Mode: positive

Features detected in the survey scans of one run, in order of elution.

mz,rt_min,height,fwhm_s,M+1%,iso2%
174.050,2.00,2.4e3,3,-,-
171.989,2.00,2.1e3,2,-,-
220.023,2.00,4.6e3,7,-,-
100.112,2.02,1.1e4,1,-,-
77.038,2.02,1.1e4,1,-,-
231.907,2.02,7.9e3,26,-,-
280.095,2.02,7.5e3,2,-,-
368.846,2.02,6.7e3,1,-,-
259.988,2.02,6.4e3,2,-,-
86.095,2.02,3.8e3,2,-,-
216.949,2.02,3.8e3,4,-,-
122.095,2.02,2.9e3,2,-,-
218.151,2.02,1.0e4,10,-,-
185.023,2.02,9.5e3,62,-,-
257.975,2.02,8.2e3,18,-,-
89.507,2.02,3.1e3,16,-,-
249.918,2.02,2.6e3,15,-,-
263.932,2.02,2.3e3,3,-,-
230.889,2.02,2.1e3,3,-,-
315.679,2.04,2.1e3,2,-,-
191.941,2.04,2.0e3,29,-,-
282.907,2.05,2.8e3,4,-,-
124.086,2.05,3.0e3,3,-,-
308.955,2.05,2.2e3,4,-,-
118.122,2.06,8.0e3,24,9,-
218.974,2.06,5.7e3,5,-,-
255.010,2.06,3.5e3,19,-,-
216.086,2.06,2.8e3,9,-,-
178.997,2.06,2.2e3,29,-,-
490.204,2.06,2.5e3,2,-,-
174.052,2.06,2.4e3,29,-,-
241.979,2.07,3.4e3,3,-,-
147.034,2.07,3.1e3,3,-,-
370.208,2.07,2.1e3,2,-,-
219.896,2.07,2.0e3,5,-,-
547.223,2.07,4.0e3,2,-,-
558.217,2.07,3.4e3,2,45,-
525.239,2.07,2.0e3,2,54,-
218.977,2.08,5.3e3,6,-,-
256.954,2.08,2.9e3,15,-,-
278.027,2.08,2.6e3,5,-,-
345.115,2.09,2.5e3,2,-,-
403.716,2.09,6.5e3,2,-,-
278.024,2.09,2.6e3,8,-,-
236.073,2.10,9.0e3,3,-,-
129.978,2.10,5.1e3,272,-,-
344.872,2.10,2.3e3,2,-,-
146.978,2.10,3.5e3,3,-,-
347.860,2.10,3.0e3,2,-,-
354.536,2.10,2.2e3,2,57,-
172.956,2.11,2.6e3,69,-,-
195.120,2.11,2.1e3,2,-,-
176.553,2.12,4.7e3,13,-,-
245.917,2.12,2.4e3,5,-,-
236.995,2.13,4.7e3,8,-,-
241.976,2.13,3.1e3,2,-,-
115.961,2.13,2.5e3,6,-,-
145.000,2.13,3.1e3,3,-,-
592.702,2.14,3.7e3,3,-,-
397.221,2.14,2.3e3,3,-,-
409.142,2.15,4.5e3,3,-,-
176.558,2.15,4.4e3,2,-,-
307.905,2.15,3.3e3,24,-,-
494.251,2.15,2.3e3,3,-,-
592.504,2.15,2.2e3,2,-,-
593.103,2.15,2.1e3,3,-,-
409.147,2.15,6.0e3,2,26,-
592.903,2.15,2.8e3,3,-,-
423.142,2.15,2.5e3,2,62,-
279.910,2.15,2.4e3,3,-,-
325.666,2.15,2.3e3,2,-,-
390.171,2.15,2.0e3,1,-,-
147.035,2.16,3.8e3,9,-,-
779.332,2.16,2.1e3,2,-,-
279.092,2.16,6.9e3,7,-,-
171.993,2.16,2.5e3,2,-,-
218.974,2.17,5.4e3,8,-,-
506.262,2.17,1.1e4,2,-,-
632.822,2.17,6.7e3,2,-,-
422.221,2.17,5.5e3,2,-,-
506.861,2.17,5.5e3,3,-,-
632.573,2.17,5.2e3,2,93,-
422.051,2.17,3.2e3,2,106,-
642.312,2.17,2.3e3,2,-,-
507.067,2.17,2.1e3,2,-,-
506.661,2.18,9.5e3,3,-,-
514.048,2.18,2.9e3,2,-,-
157.083,2.18,2.8e3,17,-,-
256.958,2.18,2.7e3,3,-,-
278.027,2.18,2.6e3,4,-,-
282.903,2.18,3.0e3,4,-,-
380.633,2.19,2.1e3,3,36,-
356.063,2.19,2.4e3,5,-,-
219.899,2.19,2.2e3,11,-,-
207.109,2.20,9.4e3,2,-,-
126.991,2.20,6.1e3,15,-,-
339.067,2.20,3.2e3,76,-,-
171.991,2.20,2.6e3,19,-,-
504.755,2.20,2.6e3,1,-,-
282.907,2.21,3.3e3,7,-,-
279.910,2.21,2.7e3,6,-,-
356.056,2.21,2.4e3,23,-,-
308.953,2.21,2.2e3,7,-,-
263.928,2.22,2.3e3,2,-,-
297.171,2.22,5.5e3,2,32,-
373.198,2.23,3.4e3,2,31,-
384.183,2.23,2.9e3,2,34,-
517.259,2.23,2.8e3,2,-,-
300.122,2.23,3.5e3,2,-,-
195.960,2.23,3.5e3,52,-,-
165.046,2.24,7.4e3,321,-,-
154.005,2.24,3.4e3,26,-,-
588.787,2.24,9.0e3,2,62,-
405.513,2.24,5.0e3,2,58,-
256.954,2.24,2.9e3,5,-,-
621.756,2.25,5.3e3,2,62,-
169.977,2.26,2.5e3,46,-,-
230.889,2.26,2.3e3,6,-,-
136.062,2.27,5.5e3,6,-,-
308.956,2.27,2.0e3,12,-,-
236.999,2.27,5.4e3,15,-,-
309.695,2.27,3.6e3,2,38,-
213.112,2.27,2.9e3,4,-,-
249.918,2.27,2.7e3,3,-,-
373.722,2.27,2.3e3,2,44,-
470.229,2.28,2.1e3,2,-,-
543.953,2.28,3.9e3,2,79,-
145.003,2.28,3.0e3,6,-,-
256.958,2.28,2.9e3,2,-,-
249.155,2.28,2.0e3,3,-,-
147.038,2.29,3.3e3,2,-,-
308.195,2.29,3.8e3,2,-,-
271.916,2.29,2.9e3,14,-,-
245.917,2.29,2.7e3,6,-,-
279.092,2.30,6.8e3,5,-,-
239.149,2.30,6.5e3,3,-,-
396.884,2.30,3.4e3,3,-,-
282.907,2.30,3.4e3,4,-,-
297.918,2.30,5.1e3,2,-,-
396.891,2.30,3.9e3,3,-,-
360.018,2.31,9.0e3,5,16,53
345.151,2.31,4.1e3,2,-,-
353.219,2.31,3.6e3,5,-,-
230.893,2.31,2.2e3,3,-,-
361.887,2.31,2.0e3,2,44,-
220.023,2.31,3.4e3,2,-,-
401.246,2.32,4.3e3,3,85,-
401.251,2.32,4.8e3,3,75,-
243.682,2.33,3.3e3,2,-,-
279.910,2.33,2.3e3,1,-,-
485.358,2.33,7.9e3,2,28,-
346.222,2.33,2.8e3,2,-,-
132.081,2.33,2.8e3,2,-,-
278.030,2.33,2.8e3,4,-,-
148.112,2.34,8.9e3,2,-,-
205.097,2.34,6.7e3,2,-,-
170.059,2.34,4.6e3,1,-,-
115.053,2.34,3.0e3,2,-,-
159.091,2.34,2.9e3,2,-,-
289.049,2.34,2.6e3,2,-,-
117.056,2.34,2.6e3,2,-,-
435.241,2.34,2.2e3,3,56,-
216.086,2.35,2.4e3,3,-,-
566.894,2.35,3.7e3,3,-,-
249.918,2.35,3.2e3,6,-,-
708.103,2.35,3.1e3,2,126,-
590.309,2.35,2.4e3,3,-,-
590.065,2.35,2.1e3,2,-,-
257.979,2.36,6.3e3,2,-,-
566.688,2.36,3.3e3,3,-,-
574.480,2.36,2.4e3,2,-,-
471.049,2.36,2.4e3,3,-,-
588.556,2.36,2.2e3,3,-,-
567.291,2.36,2.0e3,2,-,-
708.354,2.37,4.4e3,3,52,-
567.089,2.37,3.1e3,2,-,-
344.875,2.37,2.3e3,10,-,-
204.888,2.37,2.1e3,19,-,-
272.936,2.37,8.9e3,4,-,-
220.166,2.37,2.1e3,6,-,-
577.260,2.38,9.5e3,2,28,-
543.261,2.38,3.4e3,3,30,-
472.914,2.38,2.7e3,2,67,-
255.010,2.38,3.4e3,6,-,-
435.233,2.38,2.3e3,1,-,-
114.091,2.39,5.6e3,3,-,-
301.074,2.39,3.0e3,7,-,-
325.915,2.39,2.0e3,16,-,-
548.629,2.39,3.5e3,2,88,-
245.099,2.39,2.7e3,4,-,-
371.628,2.39,2.6e3,2,-,-
219.899,2.39,2.5e3,11,-,-
229.139,2.39,2.5e3,2,-,-
220.023,2.40,3.4e3,4,-,-
256.954,2.40,3.1e3,5,-,-
488.729,2.41,2.0e3,3,58,-
255.013,2.41,3.6e3,3,-,-
204.122,2.41,2.7e3,2,-,-
278.027,2.42,3.2e3,3,-,-
279.910,2.42,2.2e3,14,-,-
